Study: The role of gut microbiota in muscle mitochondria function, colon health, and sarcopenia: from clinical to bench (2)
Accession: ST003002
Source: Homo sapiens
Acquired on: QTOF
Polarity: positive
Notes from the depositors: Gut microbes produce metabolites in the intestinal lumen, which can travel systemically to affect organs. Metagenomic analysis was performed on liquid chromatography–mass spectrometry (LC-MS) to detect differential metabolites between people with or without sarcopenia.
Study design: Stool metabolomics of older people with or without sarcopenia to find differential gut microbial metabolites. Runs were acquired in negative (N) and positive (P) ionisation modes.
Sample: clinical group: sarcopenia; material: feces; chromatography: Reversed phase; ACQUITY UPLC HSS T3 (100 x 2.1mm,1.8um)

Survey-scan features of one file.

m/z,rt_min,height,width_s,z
151.061,1.86,4.1e2,3,-
344.127,1.86,4.0e2,2,-
297.145,1.86,3.7e2,12,-
217.038,1.86,3.4e2,4,-
70.943,1.86,3.0e2,2,-
162.055,1.87,1.2e3,6,-
102.969,1.87,8.1e2,105,-
171.966,1.87,8.1e2,60,-
269.113,1.87,7.4e2,12,-
211.112,1.87,6.2e2,7,-
190.123,1.87,5.3e2,6,-
181.096,1.87,4.3e2,4,-
236.099,1.87,4.2e2,3,-
128.951,1.87,4.0e2,11,-
250.107,1.87,3.9e2,7,-
241.118,1.87,3.0e2,4,-
197.079,1.87,2.6e2,3,-
394.176,1.87,2.6e2,4,-
262.109,1.87,2.5e2,5,-
330.108,1.88,3.3e2,2,-
180.088,1.88,3.2e2,2,-
261.143,1.89,1.3e3,4,-
204.102,1.89,1.2e3,7,-
288.123,1.89,1.1e3,5,-
125.025,1.89,7.3e2,11,-
139.075,1.89,6.4e2,5,-
238.143,1.90,9.6e2,5,-
209.099,1.90,5.2e2,3,-
111.984,1.90,5.2e2,51,-
84.045,1.90,5.1e2,7,-
91.015,1.90,4.3e2,61,-
203.058,1.90,4.2e2,2,-
228.133,1.90,4.1e2,3,-
215.990,1.90,3.4e2,6,-
145.008,1.90,7.7e2,67,-
265.118,1.90,6.8e2,6,-
249.124,1.90,6.7e2,15,-
158.118,1.90,6.0e2,3,-
382.149,1.90,5.4e2,3,-
174.149,1.90,5.1e2,2,-
240.130,1.90,3.9e2,3,-
112.112,1.90,3.6e2,2,-
254.141,1.90,2.7e2,6,-
203.117,1.91,7.2e2,4,-
243.170,1.91,5.0e2,10,-
191.023,1.91,4.3e2,42,-
186.091,1.91,4.0e2,3,-
138.092,1.91,3.4e2,5,-
266.107,1.91,3.3e2,5,-
355.186,1.91,3.2e2,2,-
289.126,1.91,2.8e2,3,-
220.132,1.91,2.4e2,3,-
290.170,1.92,7.5e2,4,-
203.091,1.92,5.8e2,18,-
174.091,1.92,4.8e2,4,-
307.165,1.92,4.0e2,8,-
208.097,1.92,3.0e2,8,-
221.128,1.92,3.0e2,7,-
308.169,1.93,6.7e2,4,-
258.217,1.93,6.7e2,4,-
266.140,1.93,3.6e2,7,-
136.931,1.93,2.9e2,3,-
136.112,1.94,1.1e3,10,-
268.191,1.94,4.2e2,2,-
313.175,1.94,3.8e2,3,-
317.181,1.94,3.6e2,6,-
237.124,1.95,7.6e2,7,-
390.653,1.95,5.0e2,10,2
247.109,1.95,4.0e2,6,-
233.129,1.95,2.8e2,5,-
273.029,1.95,1.2e3,3,-
220.097,1.95,9.1e2,12,-
200.034,1.95,6.3e2,4,-
239.140,1.95,5.7e2,8,-
252.123,1.95,5.4e2,9,-
214.109,1.95,3.8e2,3,-
208.079,1.95,3.8e2,3,-
82.065,1.96,9.5e2,3,-
199.144,1.96,7.8e2,4,-
264.131,1.96,6.3e2,4,-
69.516,1.96,5.7e2,8,-
187.977,1.96,5.3e2,2,-
274.175,1.96,4.9e2,2,-
201.018,1.96,4.3e2,3,-
182.067,1.96,4.1e2,3,-
214.016,1.96,3.9e2,2,-
241.155,1.97,5.9e2,10,-
332.149,1.97,5.8e2,6,-
112.991,1.97,5.3e2,5,-
217.155,1.97,4.2e2,2,-
200.106,1.97,4.1e2,7,-
241.118,1.97,2.6e2,6,-
285.181,1.97,2.2e2,4,-
333.145,1.98,6.0e2,10,-
247.129,1.98,5.5e2,3,-
780.296,1.98,2.9e2,2,-
357.115,1.98,2.8e2,2,-
304.165,1.99,1.2e3,3,1
226.108,1.99,7.9e2,4,-
260.091,1.99,6.5e2,7,-
184.108,1.99,5.8e2,3,-
136.923,1.99,3.8e2,26,-
278.139,1.99,3.5e2,4,-
224.093,1.99,3.0e2,5,-
263.103,1.99,2.9e2,3,-
194.104,2.00,6.1e2,3,-
240.124,2.00,4.9e2,12,-
140.071,2.00,3.5e2,2,-
325.175,2.00,3.1e2,4,-
355.186,2.00,6.5e2,5,-
164.053,2.00,4.6e2,7,-
297.145,2.00,4.1e2,8,-
159.993,2.00,3.9e2,37,-
234.130,2.00,3.5e2,7,-
180.064,2.00,2.8e2,3,-
448.203,2.01,5.7e2,5,-
298.140,2.01,4.1e2,3,-
87.044,2.01,3.3e2,6,-
240.086,2.01,2.8e2,4,-
278.102,2.02,8.7e2,5,-
113.963,2.02,7.7e2,23,-
207.113,2.02,6.6e2,4,-
256.122,2.02,3.9e2,11,-
352.140,2.02,2.7e2,4,-
245.982,2.03,8.0e2,4,-
142.086,2.03,5.7e2,4,-
118.086,2.03,5.3e2,4,-
124.991,2.03,4.9e2,3,-
89.060,2.03,4.5e2,3,-
231.018,2.03,4.3e2,4,-
212.023,2.03,4.2e2,4,-
233.079,2.03,3.9e2,2,-
229.037,2.03,3.6e2,2,-
296.121,2.03,3.3e2,3,-
290.171,2.03,3.2e2,2,-
332.181,2.03,3.1e2,2,-
101.060,2.03,3.0e2,6,-
261.144,2.04,9.6e2,5,-
222.076,2.04,7.4e2,6,-
69.994,2.04,6.2e2,60,-
359.265,2.04,5.4e2,6,-
177.014,2.04,4.2e2,3,-
332.218,2.04,3.1e2,2,-
212.126,2.05,6.7e2,4,-
190.144,2.05,5.6e2,2,-
257.149,2.05,3.9e2,5,-
250.108,2.05,3.8e2,5,-
262.108,2.05,3.7e2,7,-
202.107,2.05,9.5e2,3,-
258.068,2.05,8.1e2,4,-
251.140,2.05,7.7e2,5,-
146.117,2.05,7.3e2,4,-
235.107,2.05,7.2e2,4,-
304.120,2.05,6.9e2,3,-
313.176,2.05,4.8e2,6,-
172.133,2.05,4.7e2,3,-
273.191,2.05,4.2e2,4,-
301.175,2.05,4.0e2,4,-
283.127,2.05,3.4e2,4,-
309.144,2.05,2.9e2,15,-
203.175,2.06,7.4e2,3,-
90.056,2.06,5.7e2,3,-
254.145,2.06,4.0e2,7,-
305.150,2.07,4.8e2,6,-
219.113,2.07,4.5e2,7,-
181.086,2.07,3.8e2,10,-
176.070,2.08,7.3e2,3,-
236.066,2.08,7.0e2,3,-
126.091,2.08,6.8e2,3,-
224.090,2.08,5.9e2,8,-
208.097,2.08,4.2e2,7,-
151.076,2.08,3.9e2,3,-
187.088,2.08,3.9e2,6,-
299.167,2.08,3.6e2,2,-
98.060,2.08,2.9e2,2,-
255.133,2.09,1.1e3,4,-
225.123,2.09,8.8e2,8,-
175.028,2.09,8.1e2,104,-
269.186,2.09,4.9e2,9,-
382.150,2.09,4.6e2,2,-
295.201,2.09,4.6e2,3,-
300.155,2.09,3.8e2,4,-
282.141,2.09,3.5e2,3,-
246.134,2.09,3.4e2,2,-
267.170,2.09,3.0e2,7,-
263.139,2.09,1.2e3,4,-
204.068,2.09,7.6e2,3,-
253.118,2.09,4.8e2,12,-
452.176,2.09,3.9e2,3,-
341.180,2.09,2.9e2,3,-
254.103,2.10,6.8e2,8,-
457.130,2.10,5.6e2,5,-
239.088,2.10,3.8e2,3,-
252.124,2.10,3.3e2,7,-
115.955,2.10,3.3e2,7,-
357.116,2.10,3.2e2,2,-
264.132,2.10,3.1e2,3,-
171.982,2.10,3.0e2,4,-
315.191,2.10,2.9e2,6,-
161.011,2.10,2.6e2,4,-
